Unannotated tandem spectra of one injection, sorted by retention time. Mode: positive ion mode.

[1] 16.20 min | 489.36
Ion m/z    norm. int.
217.14     100
227.18     77
91.07      64
81.03      47
159.12     41
173.54     12
353.25     9
173.55     8
295.23     6
334.01     5
343.92     5
107.18     5
386.23     4
352.24     4
196.28     4
73.25      4

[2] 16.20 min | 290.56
Ion m/z    norm. int.
290.56     100
242.49     33
228.46     15
88.16      9
290.36     8
267.32     6
249.41     4
103.03     4
270.49     4
99.41      4
71.16      4
199.71     4
192.61     4
232.31     4
102.64     4
78.50      4
60.30      3
163.86     3

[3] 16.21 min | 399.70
Ion m/z    norm. int.
399.70     100
173.54     14
399.67     7
358.50     6
311.60     5
173.55     4
357.50     3
330.32     3
359.50     3
283.54     3
192.05     3
161.06     3
67.86      3
314.58     3
90.91      3
197.05     3
157.75     2
312.13     2

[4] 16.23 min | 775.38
Ion m/z    norm. int.
313.58     100
339.63     78
578.09     69
579.10     41
314.59     23
340.63     21
95.18      4

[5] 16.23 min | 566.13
Ion m/z    norm. int.
310.62     100
282.56     97
566.13     62
281.57     33
299.60     32
309.63     30
327.66     27
311.62     21
283.56     20
227.18     9
300.61     7
328.67     6

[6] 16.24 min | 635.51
Ion m/z    norm. int.
227.18     100
159.12     34
91.07      26
363.29     22
431.34     12
295.23     7
173.55     6

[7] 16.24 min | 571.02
Ion m/z    norm. int.
89.15      100
371.60     99
133.22     85
571.02     30
177.29     26
372.60     24
173.55     8
327.53     7
87.13      6
131.20     4
221.36     4
283.46     4
130.22     4
553.98     4

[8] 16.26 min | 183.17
Ion m/z    norm. int.
142.12     100
119.09     42
59.99      26
173.54     21
155.14     19
114.08     17
183.19     9
101.06     4
132.11     4

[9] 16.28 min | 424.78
Ion m/z    norm. int.
239.39     100
89.15      52
133.22     45
357.50     41
195.32     16
424.62     10
407.74     9
177.29     8
240.39     7
151.25     5
173.54     4

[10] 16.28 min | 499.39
Ion m/z    norm. int.
227.18     100
91.07      61
159.12     57
363.29     7
228.18     5

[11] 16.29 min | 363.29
Ion m/z    norm. int.
91.07      100
159.12     49
227.18     21
89.15      7
195.32     5

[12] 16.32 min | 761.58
Ion m/z    norm. int.
227.18     100
721.18     88
217.14     76
173.54     47
421.30     45
159.12     36
353.25     28
91.07      18
489.36     16
285.19     10
399.01     9
352.33     9
264.56     9
383.00     8
265.61     8
236.07     8
365.84     8
367.13     8

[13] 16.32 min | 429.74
Ion m/z    norm. int.
429.74     100
311.60     16
173.54     14
310.59     3
429.71     3
173.54     3
253.13     3
185.07     2
173.55     2
205.67     2
91.07      2
222.18     2
218.87     2
148.03     2
77.61      2
130.44     2
107.01     2
207.58     2

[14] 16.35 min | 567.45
Ion m/z    norm. int.
227.18     100
159.12     44
91.07      30
363.29     20
295.23     7
311.62     7
228.18     7
283.56     6
282.56     4
431.34     4

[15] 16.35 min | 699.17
Ion m/z    norm. int.
699.17     100
522.97     30
523.97     9
105.10     8
173.54     5
85.19      3
699.36     2
597.44     2
121.54     2
640.41     2
216.89     2
292.51     2
334.66     2
156.24     1
98.10      1
240.22     1

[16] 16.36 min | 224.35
Ion m/z    norm. int.
114.08     100
155.14     99
183.17     76
224.35     55
93.16      31
179.17     28
160.13     25
132.11     25
142.10     24
165.22     20
156.13     18
166.29     15
201.17     15
121.18     14
59.12      12
178.13     10
79.13      9
73.01      9

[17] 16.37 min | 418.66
Ion m/z    norm. int.
201.31     100
401.61     81
129.18     54
111.15     41
147.21     28
183.28     27
173.54     25
149.17     22
329.49     18
101.16     15
202.32     14
71.16      14
173.55     12
402.62     10
255.41     7
130.19     7
203.21     6
388.05     6

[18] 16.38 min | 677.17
Ion m/z    norm. int.
482.94     100
500.96     63
483.94     35
501.97     26
284.58     23
266.55     18
216.41     13
464.91     8
659.14     6
285.58     4

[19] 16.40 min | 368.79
Ion m/z    norm. int.
368.79     100
324.65     20
173.55     2

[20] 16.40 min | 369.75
Ion m/z    norm. int.
369.79     100
324.65     70
369.75     57
369.66     23
325.65     15
173.54     3
86.18      3

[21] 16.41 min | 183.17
Ion m/z    norm. int.
119.09     100
142.12     80
59.99      33
101.06     31
114.08     25
155.14     6
142.10     5
57.00      5
129.09     4

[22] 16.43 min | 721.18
Ion m/z    norm. int.
721.18     100
173.54     33
397.67     16
704.16     8
161.14     6
544.97     6
703.15     5
281.12     4
212.12     4
195.02     4
592.79     4
353.06     4
129.62     4
274.07     4
499.48     4
104.24     4
82.58      4
325.30     3

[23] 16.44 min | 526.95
Ion m/z    norm. int.
327.53     100
133.22     78
89.15      68
177.29     20
328.53     18
526.95     14
130.22     7
239.39     6
509.91     5
283.46     4

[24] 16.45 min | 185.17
Ion m/z    norm. int.
118.10     100
117.09     71
141.14     47
121.08     42
140.13     36
144.12     36
99.06      29
100.07     23
61.99      14
162.13     14
59.00      11
103.06     10
185.31     9
144.10     8
173.54     7
76.02      6
57.99      5
122.09     5

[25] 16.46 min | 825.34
Ion m/z    norm. int.
313.58     100
173.54     56
566.04     49
173.55     47
565.03     30
564.03     21
327.58     18
548.01     18
314.59     14
714.10     10
539.82     10
501.03     9
309.55     9
486.28     9
234.25     8
727.38     8
235.44     8
392.49     7

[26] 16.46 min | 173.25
Ion m/z    norm. int.
173.25     100
100.21     47
128.27     27
91.07      13
173.54     12
146.85     10
72.15      10
86.18      9
173.55     9
110.39     8
157.29     7
54.09      7
156.46     7
75.83      6
162.57     6
76.86      6
123.28     6
50.90      6

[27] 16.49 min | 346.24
Ion m/z    norm. int.
91.07      100
130.12     23
173.54     13
63.04      12
237.14     12
134.05     5
159.12     5
237.22     5
188.11     4
111.71     4
72.79      4
274.63     4
110.68     4
75.23      4
230.50     4
267.05     4
79.95      4

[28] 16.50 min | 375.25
Ion m/z    norm. int.
91.07      100
173.54     35
159.12     19
130.12     19
239.14     13
307.20     9
261.15     8
63.04      8
173.55     8
375.51     6
62.60      5
143.36     5
313.47     4
93.04      4
162.46     4
272.18     4

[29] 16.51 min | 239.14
Ion m/z    norm. int.
89.15      100
133.22     37
91.07      23
146.85     12
173.55     11
155.86     9
239.36     8
146.86     8
146.84     7
239.39     7
168.09     7
150.41     6
79.93      6
67.52      6
168.07     6
156.71     6
118.91     6
78.37      6

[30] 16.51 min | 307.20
Ion m/z    norm. int.
91.07      100
130.12     86
63.04      39
173.54     20
198.17     9
159.12     5
307.49     5
307.46     4

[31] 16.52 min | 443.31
Ion m/z    norm. int.
91.07      100
159.12     42
307.20     24
227.18     24
239.14     23
261.15     14
173.54     7
217.11     6

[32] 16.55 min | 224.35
Ion m/z    norm. int.
114.08     100
155.14     96
183.17     69
179.17     68
224.35     66
201.17     46
93.16      42
156.13     35
160.13     28
132.11     28
142.10     27
165.22     27
178.13     24
121.18     20
79.13      13
173.54     12
166.29     11
58.12      10

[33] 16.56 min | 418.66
Ion m/z    norm. int.
201.31     100
401.61     66
129.18     41
111.15     25
147.21     21
173.54     21
329.49     20
183.28     19
91.07      15
402.62     13
101.16     12
149.17     12
202.32     8
71.16      8
297.53     8
81.03      5
130.12     5
418.66     5

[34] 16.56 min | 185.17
Ion m/z    norm. int.
141.14     100
140.13     85
118.10     58
144.12     51
117.09     51
121.08     26
185.17     11
61.99      10
173.54     9
162.13     9
182.20     8
145.13     7
181.19     6
173.55     6
99.06      5
126.10     5
57.99      4
59.00      4

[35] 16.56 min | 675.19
Ion m/z    norm. int.
466.92     100
484.95     63
467.93     40
284.58     29
485.96     28
173.54     20
200.40     18
266.55     16
448.90     6
302.61     6
285.58     5

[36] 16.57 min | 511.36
Ion m/z    norm. int.
91.07      100
307.20     68
227.18     47
159.12     43
239.14     27
261.15     17
89.15      9
217.11     9
266.23     7
133.22     7
308.20     6
173.54     6
146.86     5
130.12     5
146.84     5
449.19     5
189.33     4
146.85     4

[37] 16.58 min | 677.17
Ion m/z    norm. int.
482.94     100
500.96     60
483.94     40
501.97     23
284.58     22
266.55     19
216.41     11
464.91     8
659.14     6
285.58     5
267.55     4
465.91     4

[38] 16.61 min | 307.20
Ion m/z    norm. int.
91.07      100
130.12     38
63.04      14
173.54     7
239.14     4

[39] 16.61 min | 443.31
Ion m/z    norm. int.
91.07      100
159.12     37
307.20     26
227.18     22
239.14     21
261.15     12

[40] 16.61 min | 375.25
Ion m/z    norm. int.
91.07      100
173.54     24
159.12     18
239.14     18
261.15     13
130.12     10
227.18     9
312.21     9
307.20     8
217.11     6
173.55     5

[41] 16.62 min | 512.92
Ion m/z    norm. int.
327.53     100
89.15      93
133.22     85
91.07      31
309.20     23
177.29     23
328.53     22
159.12     17
512.92     17
227.18     13
283.46     12
173.55     8
495.88     7
173.54     6
241.14     6
496.89     5
87.13      4
134.22     4

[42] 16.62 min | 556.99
Ion m/z    norm. int.
371.60     100
133.22     88
89.15      80
227.18     45
217.14     43
173.54     32
556.99     25
91.07      24
177.29     23
159.12     22
372.60     20
81.03      20
353.25     15
134.22     8
539.95     7
130.22     6
327.53     6
239.39     5

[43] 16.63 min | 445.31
Ion m/z    norm. int.
91.07      100
159.12     35
227.18     25
309.20     18
241.14     17
263.15     13
219.11     6
81.03      5
173.54     5
146.84     5
146.85     4
146.85     4

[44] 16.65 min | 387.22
Ion m/z    norm. int.
91.07      100
173.54     41
130.12     28
387.62     20
63.04      12
239.14     11
325.65     9
188.11     8
278.19     8
237.14     7
323.22     7
326.66     5
249.74     5
132.38     5
64.91      5
70.82      4
86.82      4
68.15      4

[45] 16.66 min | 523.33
Ion m/z    norm. int.
91.07      100
173.54     38
307.20     36
239.14     23
173.55     20
159.12     19
261.15     17
227.18     17
523.12     13
130.12     8
71.59      7
77.42      6
72.37      6
171.36     6
88.96      6
258.64     6
262.65     6
176.13     5

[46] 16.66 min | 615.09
Ion m/z    norm. int.
89.15      100
415.67     93
133.22     83
615.09     46
416.67     27
173.55     27
177.29     26
173.54     11
371.60     10
130.21     9
221.36     9
87.13      8
91.07      6
217.14     6
283.46     5
562.55     5
227.18     4
197.65     4

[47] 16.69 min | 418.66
Ion m/z    norm. int.
201.31     100
401.61     60
173.54     40
129.18     39
111.15     39
149.17     32
91.07      30
147.21     25
183.28     19
329.49     18
101.16     15
71.16      14
402.62     10
202.32     10
255.41     9
85.19      8
159.12     5
273.12     4

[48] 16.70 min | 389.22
Ion m/z    norm. int.
91.07      100
239.14     27
185.07     23
261.15     15
307.20     12
159.12     10
253.13     8
173.54     7
146.85     6
217.12     5
149.17     5
254.13     4

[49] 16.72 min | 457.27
Ion m/z    norm. int.
91.07      100
185.07     41
253.13     34
159.12     24
321.18     20
307.20     19
173.55     17
309.20     13
394.09     11
406.49     10
72.03      10
239.14     10
241.14     9
226.09     9
154.63     9
164.51     9
173.53     9
127.68     9

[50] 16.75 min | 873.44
Ion m/z    norm. int.
173.54     100
313.58     30
355.64     24
595.11     24
314.59     21
594.10     19
356.64     12
648.13     11
694.65     9
613.15     9
192.91     8
785.96     8
140.98     8
618.85     7
237.56     7
329.98     7
181.49     6
155.89     6

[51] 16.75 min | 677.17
Ion m/z    norm. int.
483.94     100
501.97     69
173.54     37
482.94     26
500.96     19
484.94     17
502.97     12
267.55     11
285.58     11
660.15     11
284.58     10
216.41     10
465.91     9
266.55     7
217.41     4
91.07      4
614.75     4

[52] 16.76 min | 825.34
Ion m/z    norm. int.
564.03     100
825.33     76
173.54     73
565.03     67
313.58     65
325.56     35
173.55     21
314.59     21
713.09     14
471.54     13
804.30     11
273.90     11
309.45     11
341.66     10
395.29     10
342.32     9
159.87     9
329.01     9

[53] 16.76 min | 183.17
Ion m/z    norm. int.
142.12     100
119.09     49
59.99      19
114.08     12
155.14     11
183.19     8
132.11     4
101.06     4

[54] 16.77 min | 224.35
Ion m/z    norm. int.
114.08     100
142.10     51
224.35     45
93.16      30
160.13     22
155.14     20
183.17     18
201.17     18
156.13     17
165.22     17
138.10     15
178.13     14
132.10     14
57.00      12
121.18     11
98.07      10
179.17     10
183.14     9

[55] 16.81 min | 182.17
Ion m/z    norm. int.
140.13     100
117.09     26
141.14     24
141.25     11
141.13     8
118.10     7
57.99      7
126.10     6
113.08     5
173.54     4
173.55     4
141.13     4

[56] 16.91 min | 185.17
Ion m/z    norm. int.
141.14     100
140.13     94
118.10     64
144.12     63
117.09     57
121.08     31
61.99      14
185.17     11
182.20     10
145.13     8
173.54     7
162.13     6
99.06      6
57.99      5
181.19     5
126.10     5
76.02      5
100.07     4

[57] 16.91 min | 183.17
Ion m/z    norm. int.
119.09     100
142.12     79
114.08     38
59.99      30
101.06     28
57.00      8
95.15      8
155.14     7
132.11     6
142.10     6
129.09     4
73.01      4

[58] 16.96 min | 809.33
Ion m/z    norm. int.
313.58     100
173.54     72
309.55     37
314.59     35
548.01     32
549.02     28
235.44     19
173.55     19
310.55     17
539.82     13
95.18      11
535.79     11
427.73     10
436.53     9
283.54     9
663.31     9
181.81     8
135.37     8

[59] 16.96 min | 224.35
Ion m/z    norm. int.
114.08     100
155.14     87
183.17     70
224.35     49
132.10     32
160.13     32
93.16      32
142.10     29
179.17     28
165.22     21
201.17     21
156.13     19
121.18     14
178.13     10
79.13      9
73.01      8
57.00      8
58.12      7

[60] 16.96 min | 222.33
Ion m/z    norm. int.
222.33     100
112.08     63
113.08     63
119.17     56
141.10     51
58.12      50
91.14      49
178.30     44
135.18     38
140.10     32
97.07      25
163.20     24
181.30     21
159.13     20
182.17     16
173.54     16
118.06     15
181.17     12

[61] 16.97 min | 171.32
Ion m/z    norm. int.
171.32     100
72.12      72
89.16      54
55.11      17
83.17      15
130.29     10
70.13      7
100.21     6
152.64     5
50.17      5
109.93     5
165.52     5
57.10      5
168.06     4
165.15     4
143.29     4
115.11     4
113.89     4

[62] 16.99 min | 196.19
Ion m/z    norm. int.
114.08     100
155.14     86
132.11     32
73.01      31
91.04      12

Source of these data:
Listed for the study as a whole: Synechococcus, environmental samples
Mass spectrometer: Orbitrap ID-X
Extract: PPL solid-phase extraction
Method: Orbitrap ID-X, positive mode, MS2
Study: DOM Interlab-LCMS 2021 - lab13
Keywords: DOM, Interlab study
MassIVE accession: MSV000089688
